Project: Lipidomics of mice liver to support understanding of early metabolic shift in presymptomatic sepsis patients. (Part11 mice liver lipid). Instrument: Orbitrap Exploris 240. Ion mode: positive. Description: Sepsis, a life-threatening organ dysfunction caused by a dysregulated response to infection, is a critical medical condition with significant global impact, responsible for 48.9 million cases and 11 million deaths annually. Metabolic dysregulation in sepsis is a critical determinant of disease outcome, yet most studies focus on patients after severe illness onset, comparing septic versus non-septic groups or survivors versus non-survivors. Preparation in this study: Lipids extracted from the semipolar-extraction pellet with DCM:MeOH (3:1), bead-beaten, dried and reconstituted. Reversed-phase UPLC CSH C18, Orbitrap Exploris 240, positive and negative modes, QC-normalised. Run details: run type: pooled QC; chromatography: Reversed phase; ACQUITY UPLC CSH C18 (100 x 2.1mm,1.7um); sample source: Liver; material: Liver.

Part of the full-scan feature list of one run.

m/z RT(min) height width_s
951.279 13.77 8.9e5 3
950.282 13.77 8.6e5 3
1023.218 13.77 8.4e5 5
621.545 13.77 7.2e5 3
389.397 13.77 6.1e5 15
1188.350 13.77 5.0e5 4
1101.215 13.77 4.1e5 8
848.272 13.77 4.1e5 8
1475.188 13.77 4.1e5 4
1243.172 13.78 2.2e6 7
1024.218 13.78 1.0e6 4
1043.225 13.78 6.9e5 14
711.515 13.78 5.8e5 4
1461.213 13.78 4.3e5 7
438.379 13.78 3.4e5 14
1114.321 13.80 8.5e5 3
1222.330 13.80 7.7e5 3
1086.282 13.80 7.1e5 5
1042.226 13.80 5.9e5 14
1100.302 13.80 4.1e5 7
616.564 13.81 2.4e6 3
602.587 13.81 2.2e6 4
693.687 13.81 1.8e6 4
667.671 13.81 8.5e5 3
685.436 13.81 8.2e5 15
774.601 13.81 6.6e5 5
658.554 13.81 5.3e5 3
594.582 13.82 3.1e6 4
1372.164 13.82 1.8e6 4
1108.398 13.82 1.8e6 3
576.572 13.82 1.5e6 4
1203.228 13.82 9.8e5 6
1207.322 13.82 7.8e5 3
1101.303 13.82 6.3e5 5
1426.227 13.82 6.2e5 3
868.681 13.82 5.2e5 5
665.460 13.82 3.8e5 14
1418.228 13.82 3.3e5 5
1204.240 13.83 4.5e6 6
1079.289 13.83 2.9e6 3
1142.220 13.83 2.7e6 4
1218.256 13.83 2.5e6 6
810.682 13.83 2.4e6 4
1257.106 13.83 2.1e6 4
832.664 13.83 1.9e6 4
1262.192 13.83 9.9e5 5
1370.165 13.83 9.8e5 3
1346.239 13.83 8.9e5 15
1202.225 13.83 8.1e5 5
1197.138 13.83 7.0e5 5
1085.184 13.83 6.7e5 3
950.199 13.83 6.4e5 5
696.240 13.83 6.1e5 3
1174.286 13.83 5.5e5 3
1083.183 13.83 5.0e5 3
1114.189 13.83 4.8e5 3
1161.183 13.83 3.4e5 3
1278.223 13.84 4.0e6 4
1259.105 13.84 2.9e6 3
815.699 13.84 2.3e6 5
1160.362 13.84 1.7e6 10
1116.332 13.84 1.6e6 5
1159.363 13.84 1.4e6 5
1039.249 13.84 1.4e6 3
1244.136 13.84 1.4e6 4
1158.362 13.84 1.2e6 5
842.663 13.84 8.7e5 5
951.198 13.84 7.5e5 3
1462.212 13.84 4.8e5 8
1193.239 13.84 4.4e5 13
1095.217 13.84 4.0e5 3
1270.264 13.85 2.1e6 4
806.648 13.85 1.9e6 4
950.801 13.85 4.1e5 3
922.771 13.85 3.7e5 4
669.543 13.87 3.1e6 4
1054.221 13.87 3.0e6 3
1444.381 13.87 2.6e6 5
708.512 13.87 2.1e6 17
784.666 13.87 1.9e6 4
685.517 13.87 1.3e6 4
1053.208 13.87 9.6e5 3
789.683 13.87 8.9e5 4
692.619 13.87 6.8e5 3
739.552 13.87 3.7e5 14
1314.299 13.87 3.5e5 5
1068.239 13.88 1.3e6 3
1052.209 13.88 8.1e5 3
1322.327 13.88 7.3e5 6
549.507 13.88 3.4e5 14
1312.296 13.88 3.1e5 6
698.255 13.89 3.5e6 5
719.702 13.89 2.6e6 4
1115.358 13.89 1.1e6 16
1282.305 13.89 4.4e5 12
628.603 13.90 2.5e6 4
1333.224 13.90 8.2e5 4
642.581 13.91 2.3e6 5
288.922 13.91 1.3e6 30
1261.373 13.92 4.3e6 4
285.010 13.92 2.4e6 5
1235.362 13.92 1.6e6 5
1327.317 13.92 1.3e6 18
1224.156 13.93 4.8e6 3
1116.244 13.93 4.8e6 5
1172.305 13.93 4.0e6 3
1246.359 13.93 3.1e6 3
1310.196 13.93 3.1e6 4
1178.298 13.93 2.9e6 3
1205.323 13.93 2.8e6 5
1367.259 13.93 2.8e6 4
1087.323 13.93 2.7e6 3
1224.198 13.93 2.4e6 3
1086.322 13.93 2.3e6 4
1104.317 13.93 2.2e6 5
429.089 13.93 2.1e6 4
305.592 13.93 1.9e6 4
1366.260 13.93 1.9e6 3
305.342 13.93 1.9e6 4
227.451 13.93 1.8e6 4
305.092 13.93 1.7e6 4
305.841 13.93 1.7e6 4
305.831 13.93 1.4e6 3
308.026 13.93 1.4e6 5
1370.363 13.93 1.3e6 10
1343.337 13.93 1.2e6 8
225.043 13.93 1.2e6 6
299.062 13.94 3.8e6 5
268.979 13.94 2.8e6 5
1164.283 13.94 2.4e6 5
1162.285 13.94 1.8e6 4
445.120 13.94 1.8e6 5
1284.275 13.94 1.5e6 27
1341.336 13.94 1.4e6 8
415.037 13.94 1.3e6 5
344.976 13.94 1.2e6 5
1142.205 13.95 1.9e6 2
1140.208 13.95 1.6e6 6
371.101 13.95 1.5e6 6
1139.204 13.95 9.2e5 6
1387.288 13.96 2.6e6 6
1298.236 13.96 1.9e6 3
966.252 13.96 1.7e6 2
722.528 13.96 1.6e6 16
260.088 13.96 7.4e5 3
1083.381 13.97 4.5e6 3
1082.379 13.97 3.9e6 3
1041.482 13.97 3.1e6 3
963.252 13.97 3.0e6 3
1116.338 13.97 2.7e6 10
998.289 13.97 2.6e6 3
1332.225 13.97 2.3e6 10
1286.271 13.97 2.2e6 28
936.305 13.97 2.1e6 3
1279.223 13.97 1.8e6 3
1072.305 13.97 1.7e6 8
1067.349 13.97 1.5e6 3
1264.206 13.97 1.5e6 3
764.573 13.97 9.9e5 13
1054.351 13.97 6.5e5 3
1444.257 13.98 4.6e6 8
1112.339 13.98 4.0e6 3
983.296 13.98 2.6e6 4
1322.324 13.98 2.3e6 6
982.295 13.98 2.1e6 4
1392.190 13.98 1.9e6 4
1371.267 13.98 9.2e5 4
1196.221 13.98 6.7e5 2
1253.224 13.98 6.4e5 3
1431.237 13.98 4.4e5 8
664.587 13.99 1.2e6 3
1309.297 13.99 1.1e6 3
669.544 13.99 7.7e5 3
226.951 13.99 3.9e5 11
1285.274 14.01 2.2e6 29
1073.307 14.01 1.7e6 5
1159.364 14.01 8.4e5 5
1273.254 14.01 6.9e5 12
1158.365 14.01 5.8e5 4
745.243 14.01 5.6e5 3
1429.239 14.01 4.8e5 8
1161.364 14.01 4.6e5 4
776.233 14.01 4.3e5 10
802.284 14.01 4.1e5 3
966.315 14.02 1.1e6 5
967.316 14.02 1.1e6 6
1039.250 14.02 8.5e5 5
1282.308 14.02 8.0e5 6
1217.237 14.02 4.4e5 4
1218.257 14.03 4.7e6 5
1221.258 14.03 4.5e6 5
1102.318 14.03 2.8e6 5
1080.234 14.03 2.8e6 5
1096.218 14.03 2.3e6 4
1079.238 14.03 2.2e6 3
1199.137 14.03 2.0e6 5
1202.226 14.03 1.4e6 4
1197.138 14.03 1.4e6 7
1372.362 14.03 1.2e6 11
949.199 14.03 9.2e5 4
